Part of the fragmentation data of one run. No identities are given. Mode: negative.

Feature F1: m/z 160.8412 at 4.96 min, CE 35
160.841   1.00 | 62.042   0.02 | 54.926   0.01 | 54.960   0.01 | 59.973   0.01

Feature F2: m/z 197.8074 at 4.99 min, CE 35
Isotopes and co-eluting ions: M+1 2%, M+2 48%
162.838   1.00 | 197.807   0.71 | 160.841   0.37

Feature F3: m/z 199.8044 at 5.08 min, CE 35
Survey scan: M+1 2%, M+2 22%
162.838   1.00 | 199.804   0.89 | 164.835   0.88

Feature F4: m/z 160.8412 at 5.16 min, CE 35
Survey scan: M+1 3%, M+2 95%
160.841   1.00 | 94.029   0.03 | 158.971   0.03 | 158.853   0.02 | 96.102   0.02 | 84.872   0.02 | 54.971   0.02 | 63.987   0.02

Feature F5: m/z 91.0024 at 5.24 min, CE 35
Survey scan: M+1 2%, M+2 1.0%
87.712   1.00 | 87.708   0.98 | 76.651   0.50 | 81.049   0.47 | 57.879   0.42 | 51.791   0.41 | 51.018   0.37

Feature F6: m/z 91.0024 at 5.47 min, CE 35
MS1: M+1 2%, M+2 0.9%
87.713   1.00 | 63.418   0.33 | 64.957   0.31 | 63.115   0.31 | 62.011   0.31 | 61.707   0.31 | 62.013   0.29 | 62.168   0.27 | 51.438   0.25

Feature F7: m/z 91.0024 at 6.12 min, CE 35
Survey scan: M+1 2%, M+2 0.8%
76.065   1.00 | 81.070   0.92 | 58.548   0.91 | 81.197   0.84 | 70.601   0.78 | 80.601   0.76 | 64.841   0.72 | 58.920   0.71 | 53.458   0.69 | 51.676   0.66

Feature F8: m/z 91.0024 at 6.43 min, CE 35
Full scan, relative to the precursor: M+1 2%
87.716   1.00 | 87.713   0.92 | 81.054   0.79 | 70.532   0.79 | 64.504   0.71 | 70.670   0.69 | 55.527   0.60 | 59.117   0.60 | 75.629   0.59 | 62.898   0.59
62.000   0.56 | 62.519   0.55 | 51.756   0.52 | 53.143   0.49

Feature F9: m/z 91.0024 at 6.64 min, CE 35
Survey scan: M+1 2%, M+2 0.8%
87.709   1.00 | 87.712   0.95 | 62.240   0.62 | 70.601   0.61 | 58.200   0.56 | 60.035   0.53 | 70.597   0.53 | 54.507   0.51 | 62.276   0.50 | 57.915   0.49
54.746   0.46 | 68.208   0.46

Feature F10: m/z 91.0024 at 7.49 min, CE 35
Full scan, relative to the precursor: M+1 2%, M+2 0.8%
87.712   1.00 | 87.705   0.54 | 74.485   0.47 | 61.910   0.43 | 81.055   0.42 | 87.378   0.42 | 70.561   0.42 | 61.957   0.41 | 53.699   0.39 | 71.487   0.38
66.391   0.33

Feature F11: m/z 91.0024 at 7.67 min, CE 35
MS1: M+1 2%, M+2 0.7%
81.093   1.00 | 80.996   0.92 | 68.004   0.91 | 81.048   0.86

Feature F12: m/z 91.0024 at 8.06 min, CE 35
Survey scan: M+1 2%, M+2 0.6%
62.056   1.00 | 72.042   0.84 | 88.012   0.82 | 55.038   0.75 | 62.058   0.70

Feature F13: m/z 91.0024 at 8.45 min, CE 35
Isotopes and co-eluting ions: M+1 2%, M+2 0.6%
87.708   1.00 | 54.972   0.44 | 57.971   0.35 | 67.146   0.34 | 71.764   0.33 | 56.782   0.33 | 51.109   0.32 | 62.149   0.31 | 79.456   0.29

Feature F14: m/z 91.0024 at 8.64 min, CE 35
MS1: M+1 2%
87.713   1.00 | 87.711   0.56 | 70.653   0.55 | 80.099   0.51 | 81.809   0.48 | 62.795   0.46 | 60.841   0.43 | 71.520   0.42 | 52.631   0.42 | 53.211   0.41
76.134   0.41 | 51.780   0.38 | 54.978   0.38 | 50.421   0.37

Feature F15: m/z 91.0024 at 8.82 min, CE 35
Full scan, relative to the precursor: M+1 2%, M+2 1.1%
89.053   1.00 | 55.071   1.00 | 78.050   0.90 | 70.937   0.89 | 57.044   0.88 | 80.029   0.84 | 50.061   0.72

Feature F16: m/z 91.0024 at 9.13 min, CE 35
87.703   1.00 | 59.699   0.72 | 82.111   0.61 | 62.177   0.60 | 62.050   0.56 | 64.334   0.55 | 54.972   0.55 | 58.743   0.53 | 52.274   0.49 | 54.561   0.49

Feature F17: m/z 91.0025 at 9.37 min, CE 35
87.708   1.00 | 59.938   0.71 | 69.692   0.67 | 80.460   0.66 | 59.143   0.64 | 66.780   0.64 | 57.397   0.59 | 62.094   0.57

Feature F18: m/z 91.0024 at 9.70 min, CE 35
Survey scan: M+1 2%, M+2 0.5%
87.703   1.00 | 87.705   0.82 | 60.256   0.44 | 62.179   0.42 | 59.220   0.42 | 69.716   0.37 | 50.517   0.35 | 70.655   0.35

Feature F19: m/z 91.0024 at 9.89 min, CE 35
66.070   1.00 | 62.052   0.95 | 61.056   0.91 | 56.956   0.88 | 50.962   0.85

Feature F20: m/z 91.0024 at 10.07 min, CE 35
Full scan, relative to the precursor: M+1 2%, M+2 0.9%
87.705   1.00 | 87.707   0.93 | 61.986   0.85 | 87.702   0.83 | 58.250   0.83 | 70.648   0.77 | 60.502   0.76 | 62.097   0.73 | 82.147   0.73 | 64.210   0.72
63.427   0.70 | 53.813   0.68 | 51.920   0.67

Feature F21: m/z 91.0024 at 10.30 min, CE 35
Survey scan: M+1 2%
62.063   1.00 | 74.898   0.99 | 54.996   0.95 | 55.030   0.92 | 66.909   0.87 | 70.902   0.87

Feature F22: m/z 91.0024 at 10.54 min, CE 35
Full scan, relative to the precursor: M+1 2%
54.972   1.00 | 62.058   0.98 | 89.014   0.94 | 62.001   0.86 | 55.024   0.81

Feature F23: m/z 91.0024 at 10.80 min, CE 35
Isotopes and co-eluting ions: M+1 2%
72.510   1.00 | 81.065   0.94 | 85.045   0.94 | 67.442   0.93 | 80.461   0.91 | 62.178   0.88 | 66.354   0.81 | 63.637   0.81 | 60.615   0.80

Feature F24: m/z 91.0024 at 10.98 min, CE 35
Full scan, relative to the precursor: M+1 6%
87.703   1.00 | 87.709   0.71 | 87.615   0.68 | 85.071   0.65 | 78.228   0.60 | 60.800   0.57 | 54.876   0.52 | 76.649   0.50 | 77.181   0.49 | 70.959   0.48
67.764   0.47 | 58.100   0.46

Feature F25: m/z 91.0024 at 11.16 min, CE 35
87.708   1.00 | 81.043   0.54 | 54.822   0.42 | 62.887   0.41 | 54.319   0.38 | 62.726   0.38 | 54.713   0.36 | 62.374   0.35 | 50.212   0.35 | 50.152   0.30

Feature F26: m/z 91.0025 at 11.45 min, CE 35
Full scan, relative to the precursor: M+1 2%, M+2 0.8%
87.705   1.00 | 87.708   0.82 | 83.963   0.65 | 70.526   0.64 | 65.191   0.55 | 70.615   0.55 | 54.630   0.54 | 67.645   0.53 | 63.512   0.52 | 66.390   0.51
54.971   0.50 | 71.023   0.50 | 53.773   0.43

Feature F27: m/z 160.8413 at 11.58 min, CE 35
160.841   1.00 | 91.876   0.39 | 88.037   0.35 | 53.031   0.26

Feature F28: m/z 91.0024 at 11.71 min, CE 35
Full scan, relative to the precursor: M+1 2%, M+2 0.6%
83.276   1.00 | 67.171   0.80 | 83.261   0.73 | 70.632   0.73 | 75.166   0.71 | 70.609   0.71 | 72.412   0.70 | 62.614   0.67 | 61.726   0.67 | 61.924   0.67
60.636   0.64 | 59.623   0.64 | 63.744   0.63 | 52.765   0.58 | 53.542   0.58 | 53.557   0.57

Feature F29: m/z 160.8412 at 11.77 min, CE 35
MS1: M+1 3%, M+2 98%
160.841   1.00 | 61.937   0.02 | 55.002   0.01 | 50.924   0.01

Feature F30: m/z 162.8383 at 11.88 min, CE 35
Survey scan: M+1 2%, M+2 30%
162.838   1.00 | 54.982   0.17 | 81.077   0.16 | 153.896   0.16 | 62.084   0.13 | 145.103   0.13

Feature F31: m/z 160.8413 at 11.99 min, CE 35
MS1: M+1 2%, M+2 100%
160.841   1.00 | 158.840   0.01 | 94.051   0.01 | 128.838   0.01 | 101.066   0.01 | 125.038   0.01 | 123.946   0.01 | 75.059   0.01 | 126.921   0.01 | 132.050   0.01

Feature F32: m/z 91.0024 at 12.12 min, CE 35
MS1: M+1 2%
87.720   1.00 | 70.470   0.44 | 72.782   0.41 | 54.949   0.41 | 83.258   0.40 | 56.975   0.38 | 64.080   0.37 | 56.150   0.36

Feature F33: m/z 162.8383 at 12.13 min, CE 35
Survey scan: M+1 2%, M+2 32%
162.838   1.00 | 159.018   0.18 | 123.104   0.17 | 158.843   0.16 | 94.098   0.16 | 56.015   0.15 | 62.071   0.14 | 54.900   0.14 | 50.070   0.13 | 73.939   0.13
50.919   0.12

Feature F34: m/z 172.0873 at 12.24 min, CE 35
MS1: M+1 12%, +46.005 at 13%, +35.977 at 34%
172.087   1.00 | 156.056   0.35 | 128.877   0.17 | 91.876   0.06 | 158.906   0.04 | 155.970   0.04 | 90.098   0.04 | 131.147   0.04 | 139.093   0.03 | 67.063   0.03
110.139   0.03 | 62.076   0.03 | 61.087   0.03

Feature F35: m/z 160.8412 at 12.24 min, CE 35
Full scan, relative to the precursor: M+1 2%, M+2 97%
160.841   1.00 | 131.912   0.02 | 106.021   0.02 | 149.155   0.02 | 58.042   0.01 | 54.960   0.01 | 62.081   0.01 | 67.968   0.01 | 54.001   0.01

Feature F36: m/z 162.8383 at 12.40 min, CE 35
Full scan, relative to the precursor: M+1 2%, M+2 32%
162.838   1.00 | 159.005   0.01 | 91.876   0.01 | 54.973   0.01 | 125.145   0.01 | 62.070   0.01 | 125.156   0.01 | 62.092   0.01 | 59.960   0.01

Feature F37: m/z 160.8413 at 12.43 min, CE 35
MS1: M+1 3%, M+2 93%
160.841   1.00 | 158.826   0.11 | 158.948   0.10 | 62.070   0.08

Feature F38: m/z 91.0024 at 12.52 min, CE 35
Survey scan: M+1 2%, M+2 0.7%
80.988   1.00 | 81.076   0.80 | 62.060   0.70 | 62.063   0.66

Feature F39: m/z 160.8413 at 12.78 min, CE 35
160.841   1.00 | 91.877   0.67 | 91.874   0.51 | 158.118   0.44 | 55.063   0.43 | 83.881   0.42 | 81.007   0.41 | 134.914   0.40

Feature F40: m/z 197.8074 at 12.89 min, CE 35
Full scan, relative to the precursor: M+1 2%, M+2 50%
162.838   1.00 | 197.807   0.65 | 160.841   0.34

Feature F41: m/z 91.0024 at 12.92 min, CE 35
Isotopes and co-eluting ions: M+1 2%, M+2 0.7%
87.707   1.00 | 87.710   0.85 | 89.055   0.78 | 71.418   0.70 | 71.055   0.62 | 53.512   0.61 | 57.261   0.58 | 54.727   0.58 | 51.801   0.55

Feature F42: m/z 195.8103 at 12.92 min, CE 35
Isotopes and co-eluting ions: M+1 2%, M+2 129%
160.841   1.00 | 195.810   0.32 | 91.875   0.08 | 91.877   0.06 | 93.994   0.05 | 62.066   0.05 | 81.069   0.05

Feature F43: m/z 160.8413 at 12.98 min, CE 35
160.841   1.00 | 158.914   0.25 | 81.061   0.18 | 91.875   0.18 | 142.904   0.17 | 62.058   0.16 | 147.192   0.16

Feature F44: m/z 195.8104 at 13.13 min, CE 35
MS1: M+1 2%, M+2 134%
160.841   1.00 | 195.810   0.22

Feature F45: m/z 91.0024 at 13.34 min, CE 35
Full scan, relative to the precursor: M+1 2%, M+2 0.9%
62.038   1.00 | 56.020   0.96 | 55.933   0.92 | 69.880   0.89 | 71.033   0.88 | 55.019   0.85

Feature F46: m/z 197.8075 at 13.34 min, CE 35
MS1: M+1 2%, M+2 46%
197.807   1.00 | 162.838   0.93 | 160.841   0.38 | 91.876   0.03

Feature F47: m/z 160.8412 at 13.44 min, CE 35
160.841   1.00 | 94.856   0.18 | 81.032   0.18 | 115.951   0.16 | 130.049   0.16 | 54.961   0.15 | 55.962   0.15

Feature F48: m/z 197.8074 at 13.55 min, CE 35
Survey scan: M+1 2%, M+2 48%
162.838   1.00 | 197.807   1.00 | 160.841   0.39

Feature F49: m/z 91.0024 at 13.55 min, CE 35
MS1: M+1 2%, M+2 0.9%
62.066   1.00 | 62.024   0.95 | 65.938   0.82 | 62.067   0.81 | 80.880   0.77

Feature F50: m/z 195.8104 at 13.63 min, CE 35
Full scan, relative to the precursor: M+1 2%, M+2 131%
160.841   1.00 | 195.810   0.38 | 91.876   0.03

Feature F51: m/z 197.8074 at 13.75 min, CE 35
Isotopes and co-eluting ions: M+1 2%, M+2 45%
162.838   1.00 | 197.807   0.94 | 160.841   0.35

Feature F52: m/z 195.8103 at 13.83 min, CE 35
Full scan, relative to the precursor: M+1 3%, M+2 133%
160.841   1.00 | 195.810   0.66

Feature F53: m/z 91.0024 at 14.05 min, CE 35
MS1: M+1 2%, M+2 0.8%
59.753   1.00 | 65.910   0.98 | 57.073   0.93 | 68.815   0.85 | 84.456   0.85 | 62.005   0.83 | 54.608   0.74

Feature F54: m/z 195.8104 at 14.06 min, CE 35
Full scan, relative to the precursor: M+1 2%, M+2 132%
160.841   1.00 | 195.810   0.28

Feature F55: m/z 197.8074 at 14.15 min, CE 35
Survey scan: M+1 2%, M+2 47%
162.838   1.00 | 197.807   0.60 | 160.841   0.37

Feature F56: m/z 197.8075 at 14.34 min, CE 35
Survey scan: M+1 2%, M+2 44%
162.838   1.00 | 197.807   0.65 | 160.841   0.38

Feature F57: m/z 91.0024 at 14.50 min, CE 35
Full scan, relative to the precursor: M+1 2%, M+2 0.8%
52.899   1.00 | 64.908   0.94 | 62.012   0.93 | 62.049   0.90 | 62.058   0.88 | 79.020   0.83

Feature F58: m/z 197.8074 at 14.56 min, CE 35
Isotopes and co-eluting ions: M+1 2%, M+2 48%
197.807   1.00 | 162.838   0.89 | 160.841   0.33

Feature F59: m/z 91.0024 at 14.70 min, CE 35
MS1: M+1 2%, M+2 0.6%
87.720   1.00 | 87.717   0.56 | 63.424   0.50 | 62.072   0.46 | 61.285   0.46 | 59.270   0.43 | 64.440   0.40

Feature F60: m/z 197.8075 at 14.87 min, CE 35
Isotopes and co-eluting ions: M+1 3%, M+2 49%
162.838   1.00 | 197.807   0.63 | 160.841   0.35 | 91.876   0.06 | 104.073   0.04 | 70.002   0.03 | 56.068   0.03 | 51.056   0.03 | 52.915   0.03 | 54.013   0.03
62.069   0.03

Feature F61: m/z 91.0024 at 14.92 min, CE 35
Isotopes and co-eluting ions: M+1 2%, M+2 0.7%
87.712   1.00 | 87.714   0.54 | 62.055   0.38 | 70.606   0.35 | 81.853   0.35 | 76.783   0.35 | 56.222   0.33 | 62.077   0.32 | 59.645   0.31 | 66.695   0.31
70.598   0.31 | 78.247   0.30 | 50.394   0.28 | 54.062   0.27

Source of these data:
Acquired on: Thermo Q Exactive Orbitrap
Sample: method: HILIC, negative ion mode; run type: pooled QC; sample source: Tectum; chromatography: HILIC; Thermo Accucore Amide HILIC (150 x 2.1mm, 2.6um)
Data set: Metabolomic analysis of Axon Regeneration in Xenopus laevis Tectum
Repository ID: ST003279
